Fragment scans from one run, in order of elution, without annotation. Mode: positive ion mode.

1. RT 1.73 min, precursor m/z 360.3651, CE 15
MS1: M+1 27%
peaks <- data.frame(mz = c(91.0474, 175.0180, 183.0979, 228.1573, 243.1551, 268.2992, 269.2937, 269.2997, 269.3071, 342.0232, 347.3133, 354.1731, 360.3638, 360.3703),
  I = c(25, 4, 3, 2, 4, 56, 6, 14, 4, 4, 3, 2, 100, 54))

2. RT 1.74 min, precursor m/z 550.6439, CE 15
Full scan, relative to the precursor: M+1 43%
peaks <- data.frame(mz = c(52.0375, 89.0512, 112.8927, 123.1115, 148.8294, 239.2408, 244.2085, 271.1405, 283.2648, 285.2867, 298.2780, 298.3459, 299.3503, 300.1681, 346.9040, 347.9002, 374.9867, 393.2803, 395.4200, 407.1888, 415.0963, 439.9115, 459.2496, 460.2175, 479.8643, 505.4461, 517.2057, 518.2980, 518.3570, 523.2846, 524.2892, 529.0742, 541.6114, 546.9424, 548.3892, 550.6428),
  I = c(1, 1, 1, 1, 1, 1, 1, 1, 1, 1, 2, 8, 4, 1, 1, 1, 1, 1, 1, 1, 1, 1, 1, 1, 1, 1, 1, 1, 1, 1, 1, 1, 1, 1, 1, 100))

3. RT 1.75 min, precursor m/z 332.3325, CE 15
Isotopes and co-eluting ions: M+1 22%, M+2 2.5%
peaks <- data.frame(mz = c(91.0473, 92.0502, 240.2666, 241.2696, 332.3342),
  I = c(21, 2, 45, 7, 100))

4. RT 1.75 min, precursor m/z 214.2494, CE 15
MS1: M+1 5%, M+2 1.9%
peaks <- data.frame(mz = c(79.0479, 107.0395, 147.0991, 176.0892, 183.9515, 204.0089, 214.2473),
  I = c(3, 5, 7, 3, 4, 4, 100))

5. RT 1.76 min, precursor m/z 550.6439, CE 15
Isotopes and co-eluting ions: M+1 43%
peaks <- data.frame(mz = c(170.1498, 197.0960, 199.1078, 259.2054, 268.9023, 283.2574, 293.2210, 296.2996, 298.3416, 298.3503, 299.3517, 303.2766, 384.9762, 438.5186, 450.5163, 470.0206, 499.2043, 534.6093, 537.4584, 543.7723, 543.8162, 550.6435),
  I = c(1, 1, 1, 2, 1, 1, 1, 1, 7, 4, 2, 1, 1, 1, 1, 1, 1, 1, 1, 1, 2, 100))

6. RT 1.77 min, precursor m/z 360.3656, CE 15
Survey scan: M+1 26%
peaks <- data.frame(mz = c(69.9110, 81.0607, 91.0471, 123.1108, 131.0832, 143.8497, 144.0777, 145.0945, 163.1072, 188.0985, 212.1341, 227.1563, 239.2189, 243.1549, 244.2269, 247.1321, 253.1214, 257.1623, 268.1323, 268.2964, 268.3031, 269.3011, 269.3081, 270.9403, 274.9807, 288.1398, 305.1572, 328.9780, 341.1823, 342.1652, 357.8605, 360.3659),
  I = c(2, 1, 18, 2, 2, 3, 1, 1, 3, 1, 2, 1, 1, 1, 1, 2, 1, 2, 1, 27, 20, 9, 4, 4, 2, 1, 2, 3, 1, 2, 3, 100))

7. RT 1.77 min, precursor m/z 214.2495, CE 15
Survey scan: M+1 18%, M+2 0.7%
peaks <- data.frame(mz = c(53.0353, 124.0441, 128.0448, 129.0248, 130.0661, 186.1052, 200.1167, 202.0796, 214.2479),
  I = c(6, 3, 10, 5, 6, 3, 5, 3, 100))

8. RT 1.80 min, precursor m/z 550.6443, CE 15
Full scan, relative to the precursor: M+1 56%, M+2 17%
peaks <- data.frame(mz = c(95.0778, 96.0747, 105.0607, 154.0821, 179.0896, 182.8827, 198.1482, 217.1174, 242.1749, 255.2276, 262.8648, 298.3463, 299.3463, 299.3528, 306.1612, 309.2590, 317.2524, 331.1987, 344.3766, 380.0348, 415.7153, 433.2865, 472.7690, 516.1978, 517.2450, 530.2272, 534.2018, 541.9064, 548.5977, 550.6426),
  I = c(1, 1, 1, 1, 1, 1, 1, 1, 1, 1, 1, 8, 1, 1, 1, 1, 1, 1, 1, 1, 1, 1, 1, 1, 1, 1, 1, 1, 1, 100))

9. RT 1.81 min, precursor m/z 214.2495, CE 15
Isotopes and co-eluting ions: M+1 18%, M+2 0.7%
peaks <- data.frame(mz = c(85.0785, 96.0741, 144.0483, 214.2491),
  I = c(4, 8, 6, 100))

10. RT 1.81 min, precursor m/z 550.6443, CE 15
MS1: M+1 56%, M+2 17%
peaks <- data.frame(mz = c(121.0591, 121.0955, 190.1181, 259.1504, 271.2650, 296.3309, 297.2953, 298.3369, 298.3466, 299.3457, 299.3530, 300.3601, 301.3558, 336.9074, 386.1522, 425.2622, 447.1223, 475.2401, 477.1339, 486.1855, 492.2807, 509.3654, 522.3890, 529.4800, 550.6426),
  I = c(1, 1, 1, 1, 1, 1, 1, 1, 3, 1, 2, 1, 1, 1, 1, 1, 1, 1, 1, 1, 1, 1, 1, 1, 100))

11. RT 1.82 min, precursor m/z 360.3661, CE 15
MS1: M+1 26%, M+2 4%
peaks <- data.frame(mz = c(91.0474, 92.0524, 250.1292, 253.1712, 257.1497, 268.2992, 269.3030, 360.3658),
  I = c(11, 3, 2, 2, 2, 47, 10, 100))

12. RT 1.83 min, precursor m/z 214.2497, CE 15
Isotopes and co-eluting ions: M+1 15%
peaks <- data.frame(mz = c(51.9584, 121.0355, 122.0246, 129.0484, 143.1398, 150.0543, 189.0948, 200.0567, 214.2483),
  I = c(5, 3, 4, 4, 7, 4, 6, 3, 100))

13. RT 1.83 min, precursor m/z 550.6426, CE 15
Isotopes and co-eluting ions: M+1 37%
peaks <- data.frame(mz = c(67.0456, 95.0046, 95.0715, 116.1021, 148.0597, 173.0903, 186.0266, 187.0446, 200.8593, 231.1134, 245.1358, 255.2241, 282.2727, 296.3352, 298.3456, 298.3511, 298.8693, 299.3493, 316.6832, 323.3086, 356.3950, 379.1962, 397.2870, 400.1629, 413.3282, 437.7159, 446.9633, 452.4205, 457.2076, 489.2991, 516.6846, 525.1252, 540.7268, 541.2280, 541.4268, 550.6425),
  I = c(1, 1, 1, 1, 1, 1, 1, 1, 1, 2, 1, 1, 1, 1, 6, 5, 1, 2, 1, 1, 2, 1, 1, 3, 1, 1, 1, 1, 1, 1, 1, 1, 1, 1, 1, 100))

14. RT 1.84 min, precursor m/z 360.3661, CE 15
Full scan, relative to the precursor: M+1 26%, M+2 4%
peaks <- data.frame(mz = c(91.0468, 268.2944, 268.3007, 269.3038, 269.3094, 327.9706, 360.3644, 360.3715),
  I = c(23, 24, 63, 13, 5, 3, 100, 53))

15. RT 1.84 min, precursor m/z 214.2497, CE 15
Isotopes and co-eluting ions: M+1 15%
peaks <- data.frame(mz = c(72.0790, 84.0746, 154.0920, 168.0732, 184.0731, 202.0754, 210.0461, 214.2505),
  I = c(3, 2, 3, 5, 2, 2, 13, 100))

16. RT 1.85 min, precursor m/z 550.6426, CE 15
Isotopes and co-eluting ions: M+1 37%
peaks <- data.frame(mz = c(85.0925, 86.0166, 107.0578, 114.0851, 154.0851, 192.1034, 251.1411, 266.9953, 272.1877, 283.2685, 296.2972, 296.3323, 297.3344, 298.3397, 298.3506, 299.3477, 300.3507, 327.3355, 341.3430, 360.1928, 375.2135, 384.1080, 401.2088, 408.8118, 425.9968, 442.0801, 489.5168, 495.2743, 498.6677, 509.7276, 513.3860, 516.5989, 518.2858, 526.3563, 537.4683, 550.6430),
  I = c(1, 1, 1, 1, 1, 1, 1, 1, 1, 1, 1, 1, 1, 3, 6, 2, 1, 1, 1, 1, 1, 1, 1, 1, 1, 1, 1, 1, 1, 1, 1, 1, 2, 1, 1, 100))

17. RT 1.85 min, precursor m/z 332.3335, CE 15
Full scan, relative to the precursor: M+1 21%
peaks <- data.frame(mz = c(91.0471, 92.0510, 240.2666, 241.2708, 332.3344),
  I = c(22, 4, 64, 16, 100))

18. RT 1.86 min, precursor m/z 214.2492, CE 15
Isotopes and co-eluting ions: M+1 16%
peaks <- data.frame(mz = c(121.0255, 130.1358, 143.8456, 144.0629, 145.0683, 164.9078, 175.1140, 188.0353, 196.8032, 214.2467, 214.2527),
  I = c(5, 5, 9, 4, 12, 3, 4, 3, 10, 100, 72))

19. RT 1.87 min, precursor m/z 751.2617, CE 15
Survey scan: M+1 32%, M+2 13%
peaks <- data.frame(mz = c(72.0739, 77.0314, 133.0828, 139.1072, 139.9049, 203.1239, 210.1535, 220.1523, 243.8168, 250.1506, 331.1947, 339.2867, 341.1898, 389.1346, 393.3845, 403.1101, 405.8483, 445.1013, 481.4370, 509.4613, 529.2255, 548.7769, 559.5744, 561.3364, 599.8148, 615.2604, 662.4115, 666.2878, 685.9269, 694.0624, 696.2211, 706.5506, 727.6627, 735.9643, 739.9193, 751.2581),
  I = c(31, 28, 18, 20, 14, 16, 12, 10, 16, 21, 12, 18, 13, 22, 14, 20, 10, 14, 36, 12, 10, 19, 10, 19, 19, 23, 18, 10, 20, 20, 53, 11, 14, 18, 20, 100))

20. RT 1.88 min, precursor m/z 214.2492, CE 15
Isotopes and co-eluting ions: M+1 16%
peaks <- data.frame(mz = c(79.0494, 117.0596, 130.0909, 138.1016, 139.0479, 147.0629, 159.0802, 170.0893, 198.0306, 214.2500),
  I = c(5, 2, 2, 2, 3, 5, 4, 1, 3, 100))

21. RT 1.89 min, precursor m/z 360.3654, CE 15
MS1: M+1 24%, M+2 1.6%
peaks <- data.frame(mz = c(91.0449, 91.0481, 149.0191, 177.7816, 268.2975, 269.3008, 269.3070, 300.2868, 360.3665),
  I = c(3, 8, 7, 36, 54, 11, 5, 3, 100))

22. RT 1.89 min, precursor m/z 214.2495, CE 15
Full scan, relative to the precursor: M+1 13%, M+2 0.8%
peaks <- data.frame(mz = c(115.0492, 120.0736, 130.0579, 148.0369, 159.1058, 162.0645, 181.9854, 182.0898, 192.0909, 196.0742, 199.1637, 200.0871, 214.2492),
  I = c(9, 3, 6, 5, 7, 4, 4, 7, 3, 5, 9, 3, 100))

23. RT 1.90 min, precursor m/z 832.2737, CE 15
peaks <- data.frame(mz = c(101.0512, 147.0611, 207.0265, 221.0831, 222.0790, 266.9975, 267.9998, 281.0496, 281.0563, 282.0477, 282.0552, 282.0630, 283.0430, 295.0991, 297.3725, 313.2796, 326.9631, 327.9662, 341.0197, 355.0738, 356.0731, 357.0731, 370.1291, 400.9957, 402.9852, 415.0436, 416.0453, 429.0989, 476.0045, 486.4364, 535.4869, 577.1420, 732.4123, 738.5207, 815.5993, 832.2679),
  I = c(7, 17, 8, 41, 13, 28, 11, 45, 15, 16, 20, 6, 9, 8, 7, 8, 9, 10, 26, 100, 41, 16, 6, 7, 6, 10, 6, 12, 11, 8, 6, 6, 6, 11, 7, 25))

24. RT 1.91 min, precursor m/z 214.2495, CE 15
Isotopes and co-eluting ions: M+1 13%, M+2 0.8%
peaks <- data.frame(mz = c(58.9521, 80.0428, 94.0615, 122.0235, 140.0898, 142.0603, 157.0836, 175.2119, 185.0783, 198.0843, 214.2492),
  I = c(5, 5, 8, 5, 6, 3, 5, 3, 5, 6, 100))

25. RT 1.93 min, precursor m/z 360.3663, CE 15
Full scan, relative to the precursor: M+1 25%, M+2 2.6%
peaks <- data.frame(mz = c(91.0470, 109.0955, 130.0585, 268.2986, 269.2964, 269.3043, 356.7661, 360.3661),
  I = c(15, 2, 3, 40, 4, 4, 2, 100))

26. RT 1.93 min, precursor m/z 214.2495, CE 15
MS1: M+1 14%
peaks <- data.frame(mz = c(91.0445, 107.0672, 114.9667, 148.9617, 173.0658, 178.1899, 180.1032, 190.1201, 199.7807, 201.8207, 214.2505),
  I = c(4, 11, 4, 4, 6, 15, 5, 18, 3, 8, 100))

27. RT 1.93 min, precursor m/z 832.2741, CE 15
peaks <- data.frame(mz = c(73.0401, 147.0606, 149.0527, 207.0302, 221.0812, 242.1484, 266.9941, 267.0013, 281.0492, 282.0428, 282.0497, 283.0481, 295.1011, 326.9683, 341.0132, 341.0197, 355.0738, 356.0733, 357.0642, 357.0737, 400.9854, 415.0457, 429.0941, 429.1064, 476.0218, 503.1170, 504.1179, 505.1147, 561.4969, 562.3162, 563.5222, 728.7723, 752.5234, 762.4315, 766.1532, 832.2685),
  I = c(18, 16, 5, 7, 29, 5, 21, 10, 48, 6, 17, 6, 7, 15, 6, 8, 100, 52, 7, 8, 5, 16, 10, 10, 7, 6, 4, 6, 6, 9, 6, 15, 6, 4, 6, 44))

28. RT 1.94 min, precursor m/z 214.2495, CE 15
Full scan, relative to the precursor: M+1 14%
peaks <- data.frame(mz = c(91.0508, 96.0630, 96.0745, 128.1001, 139.0764, 146.0887, 160.0997, 173.0807, 175.0267, 175.1816, 186.1265, 203.1037, 214.2489),
  I = c(15, 12, 5, 9, 5, 11, 10, 10, 6, 22, 6, 6, 100))

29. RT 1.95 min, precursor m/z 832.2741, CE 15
peaks <- data.frame(mz = c(73.0405, 75.0351, 147.0593, 148.0647, 221.0826, 221.0894, 222.0839, 227.1943, 266.9974, 267.9986, 281.0520, 282.0488, 282.0563, 324.9902, 341.0190, 342.0237, 343.0137, 355.0726, 356.0723, 357.0676, 357.0770, 366.7804, 386.1967, 400.9970, 402.9794, 415.0427, 429.0966, 431.1057, 441.9192, 503.1219, 505.1131, 505.1299, 535.4832, 606.6667, 668.7136, 832.2723),
  I = c(6, 12, 30, 7, 61, 11, 10, 8, 33, 5, 93, 8, 17, 8, 27, 6, 10, 100, 33, 14, 16, 12, 7, 6, 6, 21, 14, 6, 6, 21, 6, 6, 9, 6, 5, 45))

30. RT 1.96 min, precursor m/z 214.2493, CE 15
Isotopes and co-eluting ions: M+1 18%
peaks <- data.frame(mz = c(89.0319, 115.0499, 116.0458, 129.0610, 134.0002, 146.0589, 156.1692, 161.1680, 168.0816, 214.2503),
  I = c(2, 2, 2, 7, 3, 9, 5, 4, 3, 100))

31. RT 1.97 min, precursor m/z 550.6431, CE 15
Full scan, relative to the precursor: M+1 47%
peaks <- data.frame(mz = c(105.0628, 177.1076, 233.1260, 266.9961, 282.0782, 296.2927, 296.3345, 298.3491, 299.3462, 299.3558, 334.8523, 351.2143, 354.1691, 402.8043, 418.2327, 422.6859, 426.2711, 436.3678, 440.2206, 463.7836, 467.7536, 488.2600, 505.5122, 514.2549, 515.4136, 516.0222, 527.5971, 531.2426, 550.6436),
  I = c(2, 1, 1, 1, 1, 1, 1, 9, 1, 1, 1, 1, 1, 1, 1, 1, 1, 1, 1, 1, 1, 1, 2, 1, 1, 1, 1, 1, 100))

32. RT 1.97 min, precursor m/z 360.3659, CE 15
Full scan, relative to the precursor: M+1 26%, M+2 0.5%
peaks <- data.frame(mz = c(74.0876, 91.0476, 92.0510, 131.0795, 136.0742, 167.0587, 256.2820, 268.2983, 269.3028, 360.3659),
  I = c(3, 17, 3, 2, 4, 4, 3, 52, 9, 100))

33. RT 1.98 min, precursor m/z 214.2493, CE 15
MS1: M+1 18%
peaks <- data.frame(mz = c(106.0690, 115.0487, 127.0795, 141.0624, 157.0624, 157.0742, 161.0864, 167.0376, 214.2503),
  I = c(4, 11, 2, 4, 4, 4, 10, 3, 100))

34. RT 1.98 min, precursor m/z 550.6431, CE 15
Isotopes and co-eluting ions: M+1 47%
peaks <- data.frame(mz = c(93.0639, 182.1092, 188.0242, 188.8939, 199.0918, 215.1565, 274.7039, 295.0014, 298.3454, 299.3512, 309.3287, 316.2899, 321.0979, 333.0383, 341.3992, 354.2234, 390.6625, 403.8401, 445.0818, 490.0166, 519.2858, 522.9140, 538.6613, 540.9146, 550.6422),
  I = c(1, 1, 2, 1, 1, 1, 1, 1, 7, 3, 1, 1, 1, 1, 1, 1, 1, 1, 1, 1, 1, 1, 1, 1, 100))

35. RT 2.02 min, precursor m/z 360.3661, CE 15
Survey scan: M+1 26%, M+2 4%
peaks <- data.frame(mz = c(91.0477, 147.0865, 147.1078, 150.0898, 228.1062, 238.2152, 268.2977, 269.3047, 270.3058, 275.0765, 303.2461, 305.1578, 327.9709, 341.0245, 346.9795, 360.3657),
  I = c(16, 2, 1, 2, 1, 2, 29, 15, 4, 1, 2, 2, 4, 1, 1, 100))

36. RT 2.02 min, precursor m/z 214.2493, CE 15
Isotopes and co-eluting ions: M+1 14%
peaks <- data.frame(mz = c(119.0773, 126.9823, 176.0751, 200.1628, 214.2499),
  I = c(5, 2, 4, 4, 100))

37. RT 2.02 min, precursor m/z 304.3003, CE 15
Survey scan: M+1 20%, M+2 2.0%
peaks <- data.frame(mz = c(91.0479, 93.0389, 94.0606, 120.0512, 124.0696, 124.0953, 136.0812, 145.0486, 147.0867, 163.1002, 172.1079, 178.9581, 182.0946, 186.1163, 206.0441, 212.2350, 213.2352, 214.2520, 229.1076, 248.1230, 266.0178, 272.2321, 304.3028),
  I = c(21, 3, 6, 3, 3, 8, 6, 8, 7, 5, 3, 3, 3, 7, 5, 61, 13, 6, 5, 3, 3, 3, 100))

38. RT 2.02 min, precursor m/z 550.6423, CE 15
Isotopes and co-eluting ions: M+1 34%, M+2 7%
peaks <- data.frame(mz = c(106.0584, 107.0756, 150.0669, 210.0923, 291.6924, 298.2784, 298.3447, 298.3524, 299.3423, 299.3499, 300.3567, 306.1998, 308.2955, 327.0710, 341.2343, 353.3506, 353.3819, 354.1378, 370.2836, 378.0128, 389.7473, 405.0426, 422.8497, 425.4084, 432.8987, 491.3984, 506.2885, 537.2057, 547.3895, 550.6431),
  I = c(1, 1, 1, 1, 1, 1, 5, 2, 1, 1, 1, 1, 1, 1, 1, 1, 1, 1, 1, 1, 1, 1, 1, 1, 1, 1, 1, 1, 1, 100))

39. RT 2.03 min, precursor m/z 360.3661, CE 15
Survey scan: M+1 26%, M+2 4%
peaks <- data.frame(mz = c(91.0472, 92.0504, 268.2992, 269.3014, 360.3666),
  I = c(11, 4, 59, 12, 100))

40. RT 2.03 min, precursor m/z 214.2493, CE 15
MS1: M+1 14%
peaks <- data.frame(mz = c(91.0451, 119.0542, 120.0714, 135.0462, 214.2492),
  I = c(4, 3, 5, 5, 100))

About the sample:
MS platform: Waters SYNAPT G2-S
